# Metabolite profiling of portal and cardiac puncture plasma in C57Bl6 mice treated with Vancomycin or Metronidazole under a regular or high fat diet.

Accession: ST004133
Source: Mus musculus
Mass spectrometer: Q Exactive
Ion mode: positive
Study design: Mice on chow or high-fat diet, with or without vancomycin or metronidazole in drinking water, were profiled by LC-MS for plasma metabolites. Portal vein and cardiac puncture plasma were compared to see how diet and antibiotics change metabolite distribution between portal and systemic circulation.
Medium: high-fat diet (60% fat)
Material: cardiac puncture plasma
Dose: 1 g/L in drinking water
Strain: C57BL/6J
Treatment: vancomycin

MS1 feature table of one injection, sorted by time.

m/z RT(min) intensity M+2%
602.279 7.85 8.1e5 -
124.333 7.85 1.9e5 -
777.980 7.85 2.1e5 -
479.330 7.86 2.6e5 -
765.980 7.86 2.4e5 -
540.362 7.86 7.4e5 -
586.305 7.86 7.2e5 -
537.294 7.86 5.3e5 -
599.434 7.86 2.5e5 -
500.348 7.86 2.4e5 -
465.283 7.86 3.9e5 -
126.054 7.87 2.2e5 -
508.373 7.87 1.2e6 -
556.275 7.87 2.7e5 -
116.106 7.87 1.7e5 -
245.148 7.88 1.8e5 -
120.101 7.88 1.7e6 -
90.976 7.88 4.6e5 -
142.947 7.90 1.8e5 -
144.981 7.90 4.3e5 -
84.911 7.91 1.9e5 -
134.018 7.91 1.8e6 -
482.321 7.91 1.7e6 5
532.277 7.92 1.9e6 -
171.185 7.92 6.5e5 -
75.099 7.92 5.0e5 -
421.256 7.92 1.9e5 -
520.278 7.93 6.1e5 8
516.303 7.93 1.4e6 -
504.303 7.93 5.4e5 -
492.306 7.93 2.8e5 -
629.346 7.94 7.3e5 -
562.323 7.94 3.8e5 -
627.330 7.94 2.9e5 -
329.007 7.94 5.4e5 -
645.320 7.94 2.7e5 -
149.992 7.94 2.0e6 7
372.049 7.94 7.2e5 6
758.562 7.94 2.8e5 -
578.133 7.94 2.3e5 -
356.075 7.95 1.6e6 2
165.966 7.95 1.0e6 14
313.033 7.95 6.5e5 -
245.047 7.95 6.2e5 -
546.350 7.95 4.7e5 -
522.353 7.95 3.5e5 -
646.120 7.95 2.2e5 -
535.092 7.95 2.0e5 -
504.339 7.95 1.6e6 4
520.313 7.95 1.2e6 10
370.049 7.95 3.7e5 -
261.020 7.95 3.5e5 -
467.105 7.95 2.8e5 -
786.593 7.95 2.3e5 -
615.367 7.96 4.7e5 4
348.068 7.97 2.4e6 -
202.117 7.97 2.0e6 -
468.305 7.97 2.4e6 4
490.287 7.97 1.3e6 -
506.261 7.97 1.1e6 8
601.316 7.97 3.0e5 -
534.313 7.98 3.4e5 -
550.288 7.98 3.3e5 5
156.016 7.98 2.2e5 -
114.091 7.98 6.8e5 -
512.332 7.98 5.9e5 6
132.065 7.99 9.1e5 -
131.117 7.99 7.1e5 -
118.060 7.99 4.6e5 -
487.798 7.99 1.9e5 -
355.279 7.99 9.3e5 1
75.099 7.99 5.6e5 -
143.153 8.00 4.3e5 -
81.017 8.00 3.0e5 -
104.070 8.00 1.7e5 -
106.086 8.01 3.9e5 -
487.296 8.01 3.7e5 -
474.288 8.01 2.9e5 -
114.091 8.01 1.3e6 -
126.091 8.01 1.1e6 -
133.060 8.01 4.1e5 -
103.130 8.01 2.4e5 -
304.173 8.02 6.7e5 -
530.826 8.02 2.1e5 -
100.111 8.02 1.7e5 -
571.785 8.03 2.1e5 -
143.117 8.03 2.5e6 -
552.808 8.03 1.8e5 -
126.091 8.04 1.5e6 -
270.108 8.04 3.5e5 -
165.099 8.04 2.8e5 -
189.051 8.04 1.9e5 -
130.086 8.04 1.1e6 -
254.134 8.04 3.7e5 -
134.044 8.04 3.1e5 -
563.798 8.04 2.0e5 -
334.257 8.05 5.3e5 -
139.122 8.05 3.4e5 -
173.200 8.05 2.7e5 -
146.979 8.05 2.6e5 -
217.103 8.05 1.9e5 -
204.675 8.06 2.1e5 -
354.137 8.07 2.5e5 -
125.985 8.07 1.7e5 -
155.042 8.08 1.7e6 -
177.024 8.08 1.1e6 -
120.002 8.08 1.1e6 -
192.998 8.08 8.0e5 7
542.319 8.08 3.6e5 -
208.971 8.08 3.1e5 -
87.055 8.08 3.1e5 -
391.120 8.08 3.1e5 -
633.318 8.08 2.6e5 -
519.322 8.08 2.2e5 -
171.016 8.08 7.1e5 8
152.067 8.08 3.4e5 -
135.976 8.08 3.0e5 -
546.350 8.08 2.9e5 -
213.037 8.09 4.5e5 8
174.049 8.09 2.6e5 -
647.313 8.09 6.3e5 -
625.332 8.09 4.4e5 -
636.322 8.09 4.0e5 -
175.082 8.09 3.8e5 -
658.304 8.09 3.7e5 -
655.300 8.09 2.6e5 -
562.323 8.09 2.6e5 -
614.340 8.09 2.2e5 -
443.269 8.09 1.9e5 -
644.309 8.09 1.9e5 -
427.300 8.10 3.3e5 -
197.063 8.10 1.9e5 -
167.012 8.10 1.9e5 -
345.136 8.12 1.3e6 5
496.301 8.12 5.1e5 -
76.075 8.12 2.9e6 -
173.077 8.12 3.0e5 -
169.057 8.13 1.0e6 -
90.054 8.15 7.7e5 -
496.802 8.15 2.7e5 -
151.143 8.15 2.1e6 -
147.069 8.15 4.1e5 -
509.309 8.16 2.6e5 -
222.987 8.17 3.9e5 -
248.168 8.17 1.8e5 -
418.294 8.17 1.7e5 -
207.013 8.17 1.5e6 9
185.038 8.17 2.2e5 -
527.140 8.18 5.2e5 -
375.062 8.18 3.5e5 -
302.157 8.18 3.5e5 -
272.206 8.18 2.9e5 -
203.113 8.18 4.9e5 -
474.286 8.18 2.1e5 -
167.021 8.19 2.2e6 -
244.585 8.19 7.8e5 -
192.042 8.19 2.0e5 -
102.054 8.19 3.5e5 -
154.097 8.19 2.6e5 -
101.070 8.20 2.5e6 -
171.075 8.20 1.1e6 -
488.164 8.20 9.6e5 -
337.107 8.20 5.7e5 -
219.096 8.20 5.6e5 -
127.049 8.20 2.9e5 -
124.086 8.20 2.1e5 -
148.073 8.20 2.3e6 -
168.005 8.20 5.9e5 -
245.087 8.20 2.5e5 -
188.033 8.20 2.4e5 -
161.091 8.20 1.9e5 -
359.088 8.21 6.2e5 -
170.055 8.21 5.7e5 -
526.120 8.21 3.3e5 -
129.065 8.21 2.0e5 -
269.693 8.21 1.8e5 -
203.138 8.22 1.6e6 -
315.125 8.22 1.3e6 -
132.101 8.22 1.1e6 -
247.165 8.22 1.1e6 -
117.067 8.22 3.5e5 -
186.028 8.22 2.7e5 -
543.113 8.22 2.3e5 -
193.057 8.22 1.7e5 -
195.122 8.23 7.3e5 -
204.141 8.23 1.8e5 -
104.106 8.23 1.9e6 -
137.070 8.23 1.7e6 -
391.281 8.23 2.8e5 -
130.056 8.23 2.8e5 -
118.074 8.24 4.1e5 -
151.096 8.24 4.0e5 -
240.100 8.24 3.8e5 -
160.033 8.24 4.3e5 -
239.147 8.24 2.4e5 -
114.066 8.24 2.1e5 -
138.052 8.25 4.9e5 -
512.332 8.25 2.0e5 -
506.203 8.25 1.8e5 -
519.318 8.25 2.1e5 -
382.116 8.26 5.8e5 -
217.128 8.26 4.1e5 -
276.178 8.26 3.9e5 -
172.058 8.26 6.7e5 -
518.315 8.27 9.9e5 -
90.054 8.27 6.2e5 -
398.090 8.27 7.5e5 9
220.018 8.27 4.6e5 31
413.320 8.27 2.0e5 -
174.148 8.28 2.1e5 -
186.057 8.28 2.0e5 -
90.976 8.29 2.4e5 -
531.321 8.31 1.8e5 -
148.113 8.31 2.3e5 -
245.179 8.32 4.0e5 -
207.205 8.33 1.9e6 -
243.181 8.34 1.2e6 -
199.156 8.35 3.1e5 -
160.132 8.36 2.2e6 -
365.114 8.36 6.8e5 3
136.047 8.38 7.1e5 -
133.079 8.39 1.1e6 -
540.327 8.39 1.2e6 -
357.294 8.39 5.2e5 -
385.289 8.39 5.1e5 -
173.077 8.39 2.2e5 -
90.054 8.40 7.6e5 -
276.142 8.40 7.1e5 -
379.173 8.40 7.0e5 -
288.142 8.41 1.8e5 -
376.214 8.41 2.0e5 -
111.020 8.42 2.9e5 -
403.140 8.42 1.8e5 -
202.074 8.42 4.1e5 -
90.054 8.43 2.4e6 -
375.713 8.43 5.8e5 -
286.122 8.43 1.8e5 -
163.122 8.43 4.1e5 -
301.099 8.43 2.8e5 -
186.980 8.44 1.9e6 -
547.264 8.44 1.0e6 -
145.954 8.44 4.1e5 -
264.141 8.44 3.1e5 -
185.988 8.44 2.9e5 -
678.330 8.44 8.0e5 -
176.040 8.44 5.2e5 -
234.000 8.44 5.1e5 -
432.168 8.44 3.9e5 -
525.282 8.44 3.7e5 -
152.021 8.44 3.3e5 -
142.990 8.44 3.1e5 -
438.176 8.44 2.9e5 -
205.081 8.45 2.6e5 -
275.026 8.45 2.4e5 -
133.081 8.45 5.7e5 -
172.030 8.45 4.3e5 -
307.108 8.45 3.6e5 -
141.982 8.45 2.7e5 -
155.055 8.45 2.7e5 -
235.996 8.45 1.9e5 -
334.183 8.45 2.8e5 -
188.977 8.45 2.7e5 -
171.035 8.45 2.2e5 -
347.147 8.46 6.0e5 -
132.530 8.46 1.7e5 -
102.127 8.46 2.5e6 -
114.066 8.46 7.7e5 -
180.571 8.46 5.7e5 -
172.058 8.46 4.1e5 -
143.958 8.47 7.5e5 -
139.987 8.47 7.4e5 -
146.979 8.47 3.0e5 -
131.533 8.47 3.0e5 -
518.315 8.47 2.7e5 -
496.337 8.47 2.5e5 -
173.200 8.48 3.0e5 -
163.964 8.48 1.9e5 -
360.135 8.48 2.8e6 4
491.204 8.49 3.6e5 -
161.969 8.49 2.9e5 -
190.117 8.49 2.8e5 -
513.186 8.49 1.8e5 -
257.201 8.49 9.3e5 -
583.400 8.49 2.1e5 -
128.070 8.49 1.7e5 -
220.065 8.50 2.5e5 -
189.122 8.50 9.6e5 -
140.995 8.50 8.8e5 -
102.127 8.51 2.9e6 -
226.011 8.51 6.7e5 44
198.084 8.51 2.3e6 -
113.070 8.51 2.0e5 -
214.058 8.52 4.7e5 8
177.099 8.52 1.8e5 -
562.339 8.52 1.5e6 -
292.203 8.52 9.8e5 -
428.331 8.52 2.0e5 -
146.080 8.53 8.1e5 4
241.057 8.53 2.8e5 -
257.030 8.53 2.4e5 -
563.342 8.54 2.6e5 -
301.209 8.54 1.8e5 -
100.111 8.54 1.8e5 -
245.074 8.54 3.1e5 -
387.305 8.54 2.2e5 -
174.084 8.55 2.7e5 -
181.987 8.56 2.6e5 -
174.084 8.57 6.2e5 -
140.961 8.57 1.7e5 -
123.080 8.58 2.4e5 -
196.153 8.58 1.8e5 -
288.103 8.58 4.3e5 -
343.085 8.58 1.6e6 10
327.111 8.58 1.1e6 2
118.085 8.58 3.5e5 -
154.066 8.58 2.9e5 -
194.095 8.58 1.8e5 -
174.580 8.58 1.7e5 -
144.555 8.59 2.1e5 -
272.206 8.59 2.3e5 -
540.327 8.60 2.6e5 -
104.070 8.60 5.3e5 -
198.086 8.60 3.9e5 -
110.008 8.62 3.7e5 -
169.045 8.62 8.1e5 -
194.569 8.62 1.9e5 -
216.062 8.63 1.6e6 1
128.018 8.63 2.5e6 -
221.168 8.63 1.5e6 -
262.126 8.63 3.2e5 -
255.089 8.63 2.4e5 -
144.101 8.63 2.3e5 -
129.019 8.64 6.8e5 -
94.044 8.64 6.7e5 -
82.537 8.64 2.5e5 -
253.182 8.65 3.3e5 -
151.027 8.65 2.0e5 -
584.352 8.65 1.5e6 -
245.159 8.65 4.0e5 -
112.005 8.66 8.5e5 -
82.013 8.66 3.0e5 -
256.211 8.67 8.1e5 -
129.019 8.68 1.2e6 -
146.029 8.68 6.9e5 -
284.206 8.68 5.0e5 -
261.142 8.68 4.1e5 -
241.998 8.68 2.5e6 26
291.974 8.68 4.3e5 -
177.995 8.68 2.4e5 -
85.027 8.68 2.4e5 -
355.977 8.68 2.3e5 -
102.127 8.69 2.8e6 -
82.537 8.69 7.5e5 -
223.987 8.69 5.2e5 -
95.043 8.69 4.4e5 -
239.147 8.69 2.4e5 -
188.021 8.69 1.8e5 -
114.558 8.69 5.5e5 -
94.545 8.69 3.6e5 -
94.045 8.70 2.9e6 -
82.013 8.70 4.6e5 -
123.040 8.70 4.6e5 -
268.958 8.70 3.4e5 -
152.032 8.70 3.1e5 -
111.011 8.70 2.8e5 -
94.546 8.70 2.6e5 -
155.029 8.70 2.3e5 -
170.048 8.70 2.1e5 -
244.211 8.70 2.2e6 -
276.117 8.70 5.3e5 -
194.058 8.70 5.1e5 -
100.111 8.70 2.1e5 -
85.027 8.71 5.5e5 -
391.281 8.71 2.8e5 -
102.127 8.72 2.8e6 -
205.119 8.72 8.3e5 -
85.027 8.72 7.4e5 -
226.103 8.73 6.7e5 -
205.119 8.74 9.5e5 -
145.049 8.74 5.0e5 -
562.840 8.74 2.2e5 -
129.065 8.75 4.4e5 -
204.114 8.75 1.5e6 -
248.147 8.75 4.5e5 -
145.169 8.75 2.8e5 -
100.075 8.76 2.1e5 -
217.103 8.76 1.8e5 -
272.206 8.76 3.2e5 -
262.163 8.77 1.2e6 -
125.985 8.77 8.8e5 -
166.052 8.78 2.0e6 -
606.365 8.78 1.6e6 -
607.368 8.79 3.8e5 -
152.038 8.80 4.1e5 -
147.120 8.81 2.1e6 -
75.099 8.81 5.7e5 -
132.137 8.82 4.2e5 -
221.168 8.83 2.9e5 -
110.008 8.85 8.4e5 -
102.127 8.85 2.7e6 -
